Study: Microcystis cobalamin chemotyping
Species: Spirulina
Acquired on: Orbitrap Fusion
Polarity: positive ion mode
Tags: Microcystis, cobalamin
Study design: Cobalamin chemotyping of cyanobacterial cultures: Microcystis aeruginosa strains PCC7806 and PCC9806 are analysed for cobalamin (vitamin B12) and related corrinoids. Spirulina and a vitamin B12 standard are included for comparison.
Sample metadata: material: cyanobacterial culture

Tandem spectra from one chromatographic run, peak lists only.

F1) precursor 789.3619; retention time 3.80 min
[197.128, 100];
[286.176, 95];
[169.133, 70];
[159.076, 56];
[70.066, 28];
[288.117, 22];
[357.140, 21];
[189.123, 20];
[102.055, 19];
[131.082, 19]

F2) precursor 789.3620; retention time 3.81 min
[197.128, 100];
[286.176, 92];
[169.133, 72];
[159.076, 54];
[70.066, 36];
[288.118, 22];
[199.071, 19];
[189.123, 19];
[357.141, 18];
[131.082, 18]

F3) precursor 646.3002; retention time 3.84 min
[602.311, 100];
[127.032, 48];
[456.253, 31];
[603.311, 22];
[185.098, 22];
[186.106, 20];
[584.297, 13];
[273.092, 12];
[230.096, 11];
[543.237, 10]

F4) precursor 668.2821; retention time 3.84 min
[581.214, 100];
[565.217, 29];
[582.218, 20];
[439.192, 14];
[208.089, 12];
[149.014, 11];
[435.153, 9];
[653.889, 6];
[292.363, 6];
[508.915, 5]

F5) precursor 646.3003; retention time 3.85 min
[602.310, 100];
[127.032, 41];
[456.251, 24];
[185.098, 22];
[186.106, 22];
[603.313, 20];
[145.043, 13];
[525.226, 12];
[242.131, 12];
[584.303, 11]

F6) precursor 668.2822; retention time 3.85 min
[581.214, 100];
[565.216, 23];
[582.217, 18];
[439.193, 15];
[435.153, 11];
[205.041, 9];
[336.028, 9];
[149.015, 7];
[208.087, 7];
[383.167, 6]

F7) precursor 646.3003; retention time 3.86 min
[602.310, 100];
[127.032, 37];
[185.097, 25];
[186.105, 24];
[456.250, 22];
[603.315, 19];
[438.238, 12];
[242.131, 11];
[230.095, 11];
[60.082, 9]

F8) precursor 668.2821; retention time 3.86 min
[581.214, 100];
[565.220, 26];
[582.219, 18];
[336.091, 12];
[435.151, 12];
[208.088, 10];
[336.057, 9];
[419.159, 9];
[439.190, 9];
[542.916, 8]

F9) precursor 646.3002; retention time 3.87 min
[602.311, 100];
[127.032, 33];
[186.105, 28];
[242.132, 19];
[456.251, 19];
[185.098, 19];
[230.096, 15];
[273.088, 14];
[603.310, 13];
[145.043, 13]

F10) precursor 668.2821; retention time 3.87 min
[581.213, 100];
[565.218, 26];
[205.041, 21];
[582.214, 19];
[439.192, 13];
[383.167, 9];
[435.153, 8];
[264.112, 8];
[395.306, 6];
[361.413, 6]

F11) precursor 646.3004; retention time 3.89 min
[602.310, 100];
[127.032, 49];
[242.132, 40];
[456.254, 36];
[185.098, 34];
[186.105, 31];
[603.310, 21];
[438.243, 14];
[60.081, 10];
[379.169, 10]

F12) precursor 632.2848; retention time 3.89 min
[185.098, 100];
[588.296, 33];
[442.236, 26];
[383.163, 17];
[327.091, 9];
[336.057, 9];
[336.089, 9];
[427.154, 8];
[186.104, 8];
[496.962, 7]

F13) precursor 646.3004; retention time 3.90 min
[602.310, 100];
[127.032, 46];
[242.133, 35];
[185.098, 32];
[186.106, 30];
[456.252, 28];
[603.312, 21];
[60.082, 17];
[230.095, 13];
[273.090, 13]

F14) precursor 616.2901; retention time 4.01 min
[186.106, 100];
[230.095, 75];
[185.098, 71];
[127.032, 60];
[572.300, 52];
[60.081, 15];
[408.231, 7];
[129.102, 7];
[336.101, 7];
[426.241, 7]

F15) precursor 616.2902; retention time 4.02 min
[186.106, 100];
[185.098, 66];
[230.096, 63];
[127.032, 50];
[572.299, 34];
[60.081, 14];
[426.241, 7];
[184.090, 6];
[165.091, 6];
[187.109, 5]

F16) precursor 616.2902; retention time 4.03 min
[186.106, 100];
[185.098, 63];
[230.096, 63];
[127.032, 49];
[572.298, 42];
[70.066, 12];
[60.082, 10];
[426.243, 9];
[261.145, 8];
[470.940, 7]

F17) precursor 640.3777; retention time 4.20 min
[640.377, 100];
[255.144, 81];
[72.081, 47];
[101.071, 44];
[228.134, 41];
[241.154, 31];
[272.171, 29];
[366.176, 17];
[70.066, 15];
[112.087, 13]

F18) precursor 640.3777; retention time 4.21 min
[640.376, 100];
[255.145, 84];
[72.081, 58];
[101.071, 47];
[228.134, 39];
[272.171, 31];
[241.154, 29];
[117.103, 16];
[175.119, 16];
[258.181, 16]

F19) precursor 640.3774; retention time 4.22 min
[640.376, 100];
[255.145, 96];
[72.081, 63];
[228.133, 38];
[101.071, 31];
[272.171, 28];
[241.155, 26];
[366.175, 19];
[258.180, 16];
[70.066, 14]

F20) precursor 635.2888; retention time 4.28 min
[475.178, 100];
[635.286, 15];
[315.104, 14];
[329.120, 14];
[476.180, 11];
[183.099, 5];
[244.080, 4];
[549.186, 4];
[169.047, 3];
[336.077, 2]

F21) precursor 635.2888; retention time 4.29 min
[475.178, 100];
[635.286, 20];
[315.103, 13];
[329.121, 13];
[476.181, 10];
[183.099, 5];
[549.187, 4];
[330.142, 4];
[169.047, 3];
[244.080, 3]

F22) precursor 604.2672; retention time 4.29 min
[517.198, 100];
[499.186, 56];
[501.201, 15];
[518.200, 12];
[208.087, 12];
[483.194, 12];
[149.014, 11];
[586.248, 7];
[482.286, 7];
[205.040, 7]

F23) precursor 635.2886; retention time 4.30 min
[475.177, 100];
[329.119, 36];
[635.285, 31];
[315.105, 22];
[244.080, 17];
[476.183, 16];
[549.185, 13];
[183.099, 10];
[79.995, 7];
[237.924, 6]

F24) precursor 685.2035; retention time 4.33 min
[359.028, 100];
[91.058, 84];
[360.029, 52];
[239.094, 39];
[167.055, 36];
[225.043, 29];
[355.069, 27];
[285.008, 25];
[73.047, 23];
[299.061, 21]

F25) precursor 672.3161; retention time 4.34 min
[228.116, 100];
[186.105, 21];
[185.098, 20];
[628.328, 19];
[60.081, 15];
[169.043, 13];
[229.088, 12];
[610.312, 11];
[336.098, 11];
[230.094, 9]

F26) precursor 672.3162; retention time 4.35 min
[228.116, 100];
[185.098, 25];
[628.324, 20];
[169.043, 13];
[336.080, 12];
[610.313, 11];
[336.113, 11];
[186.106, 9];
[127.032, 9];
[60.081, 9]

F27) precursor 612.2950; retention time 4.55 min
[230.095, 100];
[186.106, 81];
[185.098, 49];
[127.032, 27];
[229.088, 26];
[91.058, 13];
[60.081, 11];
[357.069, 11];
[299.062, 10];
[336.128, 7]

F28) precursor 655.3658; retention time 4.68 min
[217.118, 100];
[70.066, 37];
[169.133, 33];
[243.133, 15];
[197.128, 14];
[215.139, 14];
[340.186, 9];
[218.121, 7];
[116.071, 5];
[185.098, 4]

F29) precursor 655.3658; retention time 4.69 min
[217.118, 100];
[70.066, 42];
[169.134, 32];
[215.139, 15];
[243.134, 14];
[197.129, 14];
[340.187, 6];
[217.097, 6];
[86.097, 5];
[218.121, 4]

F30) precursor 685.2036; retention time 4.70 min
[359.028, 100];
[91.058, 77];
[360.028, 58];
[239.095, 50];
[167.055, 40];
[225.042, 29];
[299.062, 26];
[355.070, 26];
[73.047, 25];
[285.008, 22]

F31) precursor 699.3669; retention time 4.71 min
[228.097, 100];
[299.135, 65];
[70.066, 38];
[302.171, 36];
[185.091, 29];
[254.149, 15];
[205.118, 12];
[72.081, 11];
[170.081, 9];
[239.094, 9]

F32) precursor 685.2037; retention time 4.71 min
[359.028, 100];
[91.058, 72];
[360.028, 43];
[239.094, 42];
[167.055, 35];
[225.042, 31];
[73.047, 28];
[355.070, 28];
[285.008, 23];
[299.061, 17]

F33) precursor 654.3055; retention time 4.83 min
[185.098, 100];
[186.106, 52];
[127.032, 27];
[592.305, 12];
[60.081, 12];
[230.095, 10];
[610.312, 9];
[446.248, 7];
[320.321, 5];
[70.066, 5]

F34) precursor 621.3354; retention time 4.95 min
[120.081, 100];
[621.335, 59];
[175.119, 57];
[334.139, 45];
[86.097, 35];
[306.144, 33];
[271.176, 26];
[158.092, 11];
[156.113, 11];
[177.102, 9]

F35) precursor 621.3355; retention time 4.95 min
[120.081, 100];
[621.334, 58];
[175.119, 55];
[334.139, 36];
[86.097, 33];
[306.145, 31];
[271.175, 30];
[156.113, 12];
[158.092, 11];
[177.102, 10]

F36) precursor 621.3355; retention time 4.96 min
[120.081, 100];
[621.334, 73];
[175.118, 56];
[86.097, 45];
[334.140, 40];
[306.145, 34];
[271.176, 26];
[158.092, 18];
[177.102, 15];
[156.113, 12]

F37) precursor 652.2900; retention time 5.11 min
[89.060, 100];
[133.086, 51];
[119.049, 41];
[304.147, 36];
[245.075, 19];
[186.106, 15];
[608.302, 15];
[127.032, 9];
[87.045, 9];
[185.098, 8]

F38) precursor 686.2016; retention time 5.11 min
[91.058, 100];
[359.028, 76];
[361.026, 73];
[360.028, 73];
[167.055, 44];
[239.094, 40];
[225.043, 36];
[73.047, 27];
[355.071, 19];
[285.010, 19]

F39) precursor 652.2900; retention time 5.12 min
[89.060, 100];
[133.086, 57];
[87.044, 14];
[177.112, 8];
[185.098, 3];
[107.071, 2];
[90.063, 2];
[186.228, 2];
[546.753, 2];
[539.991, 2]

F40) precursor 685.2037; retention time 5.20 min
[359.028, 100];
[91.058, 73];
[360.028, 42];
[239.095, 42];
[167.055, 34];
[225.042, 28];
[73.048, 24];
[355.069, 20];
[285.009, 19];
[299.062, 17]

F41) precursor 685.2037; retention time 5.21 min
[359.028, 100];
[91.058, 77];
[360.027, 47];
[239.095, 40];
[167.055, 35];
[299.061, 28];
[285.009, 27];
[225.042, 26];
[73.047, 25];
[355.069, 24]

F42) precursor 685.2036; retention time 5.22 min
[359.028, 100];
[91.058, 81];
[360.028, 47];
[239.095, 41];
[167.055, 38];
[225.043, 34];
[73.047, 26];
[299.061, 23];
[355.069, 23];
[285.010, 20]

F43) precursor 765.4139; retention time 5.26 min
[136.076, 100];
[201.123, 58];
[235.144, 40];
[173.128, 35];
[364.185, 34];
[263.139, 15];
[319.165, 14];
[272.124, 14];
[172.071, 13];
[72.081, 11]

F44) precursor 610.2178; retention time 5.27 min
[179.048, 100];
[303.134, 42];
[257.128, 41];
[162.022, 38];
[355.069, 32];
[233.059, 29];
[76.022, 23];
[308.091, 23];
[91.058, 21];
[285.009, 19]

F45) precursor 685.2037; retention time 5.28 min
[359.028, 100];
[91.058, 70];
[360.029, 54];
[239.095, 50];
[167.055, 33];
[225.043, 31];
[355.069, 25];
[299.061, 25];
[73.047, 22];
[285.010, 21]

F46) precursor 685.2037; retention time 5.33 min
[359.028, 100];
[91.058, 89];
[360.028, 53];
[239.095, 44];
[225.043, 39];
[167.055, 37];
[73.047, 32];
[285.010, 32];
[355.070, 30];
[299.063, 22]

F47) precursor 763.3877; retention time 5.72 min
[393.188, 100];
[247.131, 13];
[394.193, 10];
[187.058, 6];
[231.133, 2];
[185.099, 2];
[294.939, 2];
[300.970, 2];
[289.680, 2];
[307.857, 2]

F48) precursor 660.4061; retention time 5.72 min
[660.403, 100];
[642.392, 16];
[185.098, 12];
[336.142, 9];
[82.899, 8];
[483.780, 8];
[254.853, 7];
[230.094, 7];
[186.104, 6];
[86.097, 6]

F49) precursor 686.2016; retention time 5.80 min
[91.058, 100];
[359.027, 85];
[360.028, 75];
[361.026, 61];
[239.095, 45];
[167.055, 42];
[225.043, 32];
[299.061, 28];
[285.010, 23];
[356.069, 22]

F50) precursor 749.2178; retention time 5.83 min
[685.219, 100];
[686.222, 19];
[667.209, 10];
[615.187, 5];
[657.224, 4];
[459.101, 3];
[460.107, 2];
[655.204, 2];
[475.115, 2];
[668.208, 2]

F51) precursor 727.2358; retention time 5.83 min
[364.052, 100];
[463.121, 85];
[435.126, 52];
[219.116, 50];
[564.168, 46];
[247.111, 41];
[166.086, 40];
[418.098, 36];
[546.158, 34];
[72.081, 33]

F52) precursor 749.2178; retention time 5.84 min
[685.219, 100];
[686.222, 16];
[667.207, 13];
[615.187, 6];
[657.219, 5];
[643.174, 3];
[460.107, 3];
[558.166, 3];
[668.211, 2];
[613.883, 2]

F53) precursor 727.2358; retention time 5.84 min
[364.052, 100];
[463.121, 80];
[219.116, 59];
[435.126, 49];
[247.111, 42];
[166.086, 41];
[564.169, 37];
[546.158, 35];
[382.063, 30];
[418.099, 29]

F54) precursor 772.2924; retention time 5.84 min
[463.121, 100];
[219.116, 93];
[364.053, 90];
[247.110, 69];
[564.167, 68];
[435.126, 52];
[546.159, 45];
[610.158, 41];
[481.132, 41];
[382.064, 39]

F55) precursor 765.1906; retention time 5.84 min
[701.193, 100];
[702.194, 23];
[683.188, 10];
[659.143, 7];
[631.161, 6];
[144.040, 5];
[476.084, 5];
[272.285, 4];
[184.207, 4];
[184.918, 4]

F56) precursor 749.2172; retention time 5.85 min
[685.219, 100];
[686.223, 24];
[667.210, 16];
[747.543, 6];
[615.188, 5];
[460.112, 5];
[201.894, 4];
[326.686, 4];
[323.752, 4];
[204.822, 4]

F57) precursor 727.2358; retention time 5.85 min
[364.053, 100];
[463.121, 89];
[435.126, 57];
[247.110, 57];
[219.116, 53];
[564.170, 40];
[418.100, 37];
[166.086, 35];
[546.156, 34];
[72.081, 31]

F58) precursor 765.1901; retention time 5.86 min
[701.195, 100];
[702.193, 23];
[393.187, 11];
[480.479, 8];
[291.003, 7];
[499.846, 7]

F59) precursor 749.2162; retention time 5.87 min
[685.219, 100];
[686.219, 15];
[667.213, 10];
[350.175, 7];
[623.213, 7];
[215.884, 6];
[327.404, 5];
[218.129, 5];
[71.895, 5];
[78.993, 5]

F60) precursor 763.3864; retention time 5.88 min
[393.187, 100];
[247.130, 29];
[394.193, 12];
[231.138, 3];
[277.983, 3];
[220.752, 2];
[77.027, 2]

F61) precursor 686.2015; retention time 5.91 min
[359.028, 100];
[361.026, 85];
[360.028, 80];
[239.095, 41];
[225.042, 33];
[355.068, 30];
[167.055, 30];
[356.069, 27];
[299.062, 23];
[357.068, 22]

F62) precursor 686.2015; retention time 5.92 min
[359.028, 100];
[360.028, 82];
[361.026, 61];
[239.094, 42];
[355.069, 39];
[167.055, 28];
[225.042, 28];
[356.071, 27];
[299.061, 26];
[431.087, 22]

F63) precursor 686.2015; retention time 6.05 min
[91.058, 100];
[359.027, 64];
[360.028, 61];
[361.026, 47];
[239.094, 46];
[225.042, 29];
[167.055, 28];
[285.009, 22];
[73.047, 19];
[355.069, 17]

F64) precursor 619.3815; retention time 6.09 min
[186.124, 100];
[129.102, 69];
[84.081, 16];
[454.302, 12];
[86.097, 8];
[281.196, 8];
[197.165, 8];
[436.291, 8];
[323.207, 7];
[128.107, 7]

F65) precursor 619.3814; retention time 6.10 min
[186.124, 100];
[129.102, 68];
[84.081, 17];
[454.303, 10];
[128.107, 8];
[323.208, 8];
[436.293, 7];
[197.165, 7];
[281.197, 7];
[156.102, 6]

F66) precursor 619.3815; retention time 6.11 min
[186.123, 100];
[129.102, 62];
[454.302, 14];
[84.081, 11];
[128.107, 9];
[86.097, 9];
[187.128, 9];
[436.293, 7];
[156.103, 6];
[197.164, 5]

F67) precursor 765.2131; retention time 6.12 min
[765.212, 100];
[747.198, 20];
[737.217, 16];
[747.559, 8];
[637.806, 7];
[674.122, 6]

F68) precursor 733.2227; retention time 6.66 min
[733.222, 100];
[715.211, 21];
[705.227, 12];
[703.209, 5];
[716.213, 3];
[687.213, 3];
[706.231, 2];
[475.112, 2];
[111.040, 1]

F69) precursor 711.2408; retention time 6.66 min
[364.053, 100];
[463.121, 65];
[435.126, 36];
[418.099, 21];
[402.069, 21];
[203.121, 20];
[382.063, 19];
[354.068, 16];
[481.132, 16];
[72.081, 15]

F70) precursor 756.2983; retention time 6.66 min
[463.121, 100];
[364.053, 87];
[435.127, 43];
[481.132, 38];
[382.062, 26];
[418.100, 24];
[203.121, 22];
[536.174, 21];
[594.160, 20];
[517.169, 19]

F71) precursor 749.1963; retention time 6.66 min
[749.196, 100];
[731.182, 11];
[746.208, 10];
[336.197, 10];
[746.079, 10];
[89.060, 9];
[721.212, 9];
[310.196, 8];
[469.019, 7];
[243.863, 7]

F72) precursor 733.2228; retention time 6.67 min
[733.222, 100];
[715.212, 27];
[705.229, 11];
[703.205, 6];
[690.872, 4];
[248.962, 3];
[183.841, 3];
[304.983, 3];
[229.970, 3];
[111.864, 2]

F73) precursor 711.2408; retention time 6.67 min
[364.053, 100];
[463.121, 65];
[435.127, 36];
[418.100, 23];
[203.121, 19];
[402.068, 19];
[382.063, 19];
[72.081, 16];
[481.132, 16];
[354.068, 15]

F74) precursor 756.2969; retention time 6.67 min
[463.121, 100];
[364.052, 96];
[481.132, 39];
[435.126, 38];
[418.101, 27];
[536.175, 22];
[382.063, 22];
[203.121, 21];
[402.069, 20];
[517.166, 19]

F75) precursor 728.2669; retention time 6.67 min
[463.121, 100];
[364.052, 89];
[435.127, 45];
[481.131, 29];
[495.094, 25];
[418.100, 22];
[594.160, 22];
[203.121, 20];
[517.167, 19];
[402.067, 19]

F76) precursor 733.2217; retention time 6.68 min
[733.221, 100];
[715.209, 21];
[705.230, 16];
[703.215, 7];
[410.352, 5];
[173.109, 5];
[421.017, 5];
[64.919, 4]

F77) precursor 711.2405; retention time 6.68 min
[364.053, 100];
[463.121, 64];
[435.126, 38];
[418.099, 27];
[402.068, 21];
[203.121, 21];
[382.063, 20];
[354.068, 18];
[72.081, 16];
[365.055, 13]

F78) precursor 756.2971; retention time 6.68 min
[364.053, 100];
[463.122, 97];
[481.134, 40];
[435.126, 39];
[203.121, 29];
[536.178, 28];
[418.098, 27];
[594.161, 25];
[467.099, 24];
[402.069, 23]

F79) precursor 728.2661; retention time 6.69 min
[463.121, 100];
[364.053, 73];
[435.126, 34];
[481.134, 32];
[418.098, 23];
[536.173, 22];
[203.121, 21];
[402.066, 19];
[495.093, 17];
[467.099, 17]

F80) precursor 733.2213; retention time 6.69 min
[733.222, 100];
[715.214, 25];
[705.227, 11];
[687.208, 7];
[716.211, 6];
[174.025, 5];
[461.564, 5];
[334.085, 5];
[414.970, 4];
[165.798, 4]

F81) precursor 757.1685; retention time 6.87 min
[693.169, 100];
[694.169, 25];
[336.118, 12];
[299.062, 10];
[746.130, 8];
[569.096, 8];
[666.178, 7];
[345.013, 7];
[552.920, 6];
[119.026, 6]

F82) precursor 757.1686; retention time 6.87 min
[693.169, 100];
[694.170, 21];
[665.173, 11];
[359.025, 8];
[299.060, 8];
[397.679, 6];
[469.497, 6];
[214.948, 5];
[79.954, 5];
[106.955, 5]

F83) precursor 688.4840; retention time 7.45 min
[361.025, 100];
[199.169, 99];
[91.058, 75];
[89.060, 58];
[227.200, 52];
[73.047, 52];
[363.024, 42];
[362.026, 41];
[360.028, 38];
[167.055, 29]

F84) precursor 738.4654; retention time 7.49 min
[89.060, 100];
[133.086, 53];
[57.071, 22];
[71.086, 20];
[85.102, 17];
[177.112, 13];
[117.091, 9];
[73.065, 8];
[87.045, 7];
[99.117, 5]

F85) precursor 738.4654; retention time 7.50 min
[89.060, 100];
[133.086, 54];
[71.086, 26];
[57.071, 22];
[85.102, 16];
[177.112, 12];
[73.065, 9];
[117.091, 8];
[87.044, 7];
[97.101, 5]

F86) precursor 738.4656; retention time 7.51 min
[89.060, 100];
[133.086, 52];
[71.086, 23];
[57.071, 23];
[85.102, 17];
[177.112, 13];
[117.091, 9];
[87.044, 9];
[73.065, 9];
[99.118, 4]

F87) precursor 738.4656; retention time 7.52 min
[89.060, 100];
[133.086, 48];
[57.071, 20];
[71.086, 19];
[85.102, 13];
[177.112, 12];
[117.091, 8];
[87.044, 7];
[73.065, 5];
[99.117, 4]

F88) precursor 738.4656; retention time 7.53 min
[89.060, 100];
[133.086, 50];
[71.086, 22];
[57.071, 19];
[177.112, 17];
[85.102, 13];
[87.045, 8];
[73.065, 7];
[117.091, 6];
[69.071, 4]

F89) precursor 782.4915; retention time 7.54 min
[89.060, 100];
[133.086, 47];
[57.071, 19];
[71.086, 18];
[177.113, 15];
[85.102, 14];
[184.074, 13];
[87.044, 10];
[91.058, 9];
[73.065, 9]

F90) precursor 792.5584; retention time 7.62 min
[89.060, 100];
[85.102, 99];
[71.086, 78];
[57.071, 65];
[133.086, 29];
[125.000, 23];
[169.026, 19];
[83.086, 15];
[109.101, 13];
[497.306, 12]

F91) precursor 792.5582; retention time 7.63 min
[89.060, 100];
[85.102, 92];
[71.086, 71];
[57.071, 62];
[133.086, 28];
[125.000, 18];
[169.026, 17];
[184.073, 14];
[231.063, 12];
[83.086, 11]

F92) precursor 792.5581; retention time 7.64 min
[89.060, 100];
[85.102, 94];
[71.086, 84];
[57.071, 58];
[133.086, 30];
[125.000, 22];
[169.026, 18];
[83.086, 13];
[73.065, 12];
[177.112, 11]

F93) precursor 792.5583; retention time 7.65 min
[85.102, 100];
[89.060, 93];
[71.086, 86];
[57.071, 73];
[133.086, 23];
[169.026, 21];
[83.086, 19];
[125.000, 18];
[99.117, 11];
[184.073, 11]

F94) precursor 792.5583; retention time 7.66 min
[89.060, 100];
[85.102, 93];
[71.086, 85];
[57.071, 71];
[125.000, 28];
[133.086, 27];
[99.117, 14];
[73.065, 14];
[169.026, 14];
[184.073, 13]

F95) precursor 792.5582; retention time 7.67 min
[89.060, 100];
[85.102, 96];
[71.086, 80];
[57.071, 60];
[133.086, 31];
[125.000, 19];
[169.026, 13];
[117.091, 11];
[73.065, 10];
[231.062, 9]

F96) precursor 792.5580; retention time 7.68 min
[89.060, 100];
[71.086, 72];
[85.102, 71];
[57.071, 58];
[133.086, 24];
[125.000, 21];
[169.026, 16];
[73.065, 14];
[83.086, 13];
[109.101, 11]

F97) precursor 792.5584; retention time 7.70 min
[89.060, 100];
[85.102, 82];
[71.086, 81];
[57.071, 56];
[133.086, 25];
[125.000, 20];
[169.026, 16];
[73.065, 12];
[83.086, 12];
[117.091, 11]

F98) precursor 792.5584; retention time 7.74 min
[89.060, 100];
[85.102, 56];
[57.071, 52];
[71.086, 52];
[133.086, 16];
[124.999, 14];
[169.026, 12];
[109.101, 10];
[83.086, 10];
[95.086, 10]

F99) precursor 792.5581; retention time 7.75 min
[89.060, 100];
[71.086, 64];
[85.102, 59];
[57.071, 50];
[133.086, 19];
[227.201, 17];
[125.000, 15];
[169.026, 14];
[184.073, 12];
[73.065, 11]

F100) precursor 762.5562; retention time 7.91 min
[184.073, 100];
[89.060, 93];
[91.058, 35];
[133.086, 30];
[57.071, 29];
[299.062, 27];
[355.069, 23];
[73.047, 23];
[109.101, 20];
[71.086, 17]

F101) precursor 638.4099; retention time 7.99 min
[313.273, 100];
[203.091, 29];
[441.321, 27];
[314.276, 13];
[111.044, 11];
[129.055, 10];
[185.081, 10];
[239.237, 8];
[95.086, 6];
[101.060, 5]

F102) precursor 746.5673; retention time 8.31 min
[184.073, 100];
[91.058, 24];
[109.102, 18];
[81.070, 17];
[167.055, 17];
[89.060, 16];
[95.086, 15];
[299.061, 12];
[71.086, 12];
[121.101, 12]

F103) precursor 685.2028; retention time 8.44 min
[359.028, 100];
[360.028, 48];
[91.058, 46];
[73.047, 46];
[239.095, 42];
[225.043, 31];
[285.009, 27];
[167.055, 25];
[355.070, 20];
[361.026, 19]

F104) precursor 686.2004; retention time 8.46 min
[359.028, 100];
[360.029, 68];
[361.026, 68];
[91.058, 67];
[73.047, 65];
[239.095, 56];
[225.043, 44];
[167.055, 35];
[285.009, 22];
[299.061, 22]

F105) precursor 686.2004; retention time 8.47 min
[359.028, 100];
[73.047, 75];
[91.058, 74];
[360.028, 65];
[361.025, 57];
[239.095, 55];
[225.043, 40];
[167.056, 33];
[355.070, 25];
[285.009, 23]

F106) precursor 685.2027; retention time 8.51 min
[359.028, 100];
[91.058, 55];
[73.047, 53];
[360.028, 50];
[239.095, 40];
[225.043, 34];
[167.055, 34];
[355.069, 29];
[285.010, 22];
[299.062, 20]

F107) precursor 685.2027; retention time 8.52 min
[359.028, 100];
[91.058, 54];
[73.047, 43];
[360.028, 42];
[239.094, 37];
[167.055, 33];
[225.043, 32];
[355.069, 27];
[285.009, 26];
[299.061, 19]

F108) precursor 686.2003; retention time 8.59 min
[359.028, 100];
[91.058, 90];
[360.029, 82];
[73.047, 70];
[361.025, 60];
[167.055, 53];
[239.094, 47];
[225.042, 39];
[285.010, 30];
[355.070, 23]

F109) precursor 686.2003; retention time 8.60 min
[359.028, 100];
[91.058, 82];
[360.028, 81];
[361.026, 75];
[167.055, 63];
[73.047, 63];
[239.094, 56];
[225.043, 45];
[285.010, 28];
[299.062, 21]

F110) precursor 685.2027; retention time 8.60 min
[359.028, 100];
[91.058, 58];
[73.047, 47];
[360.028, 46];
[239.095, 40];
[225.043, 30];
[167.055, 29];
[285.009, 28];
[355.068, 25];
[299.062, 20]

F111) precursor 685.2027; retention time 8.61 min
[359.028, 100];
[91.058, 57];
[360.028, 53];
[239.094, 43];
[73.047, 39];
[225.043, 32];
[167.055, 28];
[285.010, 27];
[355.070, 26];
[299.061, 20]

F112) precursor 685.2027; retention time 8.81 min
[359.028, 100];
[91.058, 55];
[360.028, 45];
[73.047, 42];
[239.095, 32];
[167.055, 29];
[225.042, 28];
[285.009, 27];
[355.070, 26];
[361.027, 19]

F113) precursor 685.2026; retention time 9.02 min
[359.028, 100];
[91.058, 59];
[360.029, 48];
[239.095, 41];
[73.047, 39];
[167.055, 37];
[225.043, 36];
[285.010, 27];
[355.069, 25];
[299.062, 22]

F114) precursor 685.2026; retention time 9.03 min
[359.028, 100];
[91.058, 64];
[360.028, 47];
[73.047, 45];
[239.095, 41];
[225.043, 37];
[167.055, 34];
[285.010, 26];
[355.069, 22];
[361.026, 19]

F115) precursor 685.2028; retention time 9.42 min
[359.028, 100];
[91.058, 55];
[360.028, 48];
[73.047, 38];
[167.055, 33];
[225.043, 33];
[239.095, 33];
[285.010, 26];
[355.070, 23];
[361.026, 16]

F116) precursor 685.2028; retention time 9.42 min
[359.028, 100];
[91.058, 55];
[360.028, 50];
[239.095, 41];
[167.055, 33];
[225.043, 33];
[73.047, 33];
[285.010, 20];
[299.061, 20];
[355.069, 18]

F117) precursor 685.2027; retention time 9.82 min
[359.028, 100];
[91.058, 71];
[360.028, 49];
[73.047, 42];
[239.095, 42];
[167.055, 40];
[225.043, 33];
[285.009, 25];
[355.069, 21];
[299.061, 17]

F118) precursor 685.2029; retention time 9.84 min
[359.028, 100];
[91.058, 65];
[360.028, 49];
[167.055, 41];
[239.095, 39];
[73.047, 35];
[225.043, 35];
[355.069, 23];
[299.061, 18];
[285.010, 17]
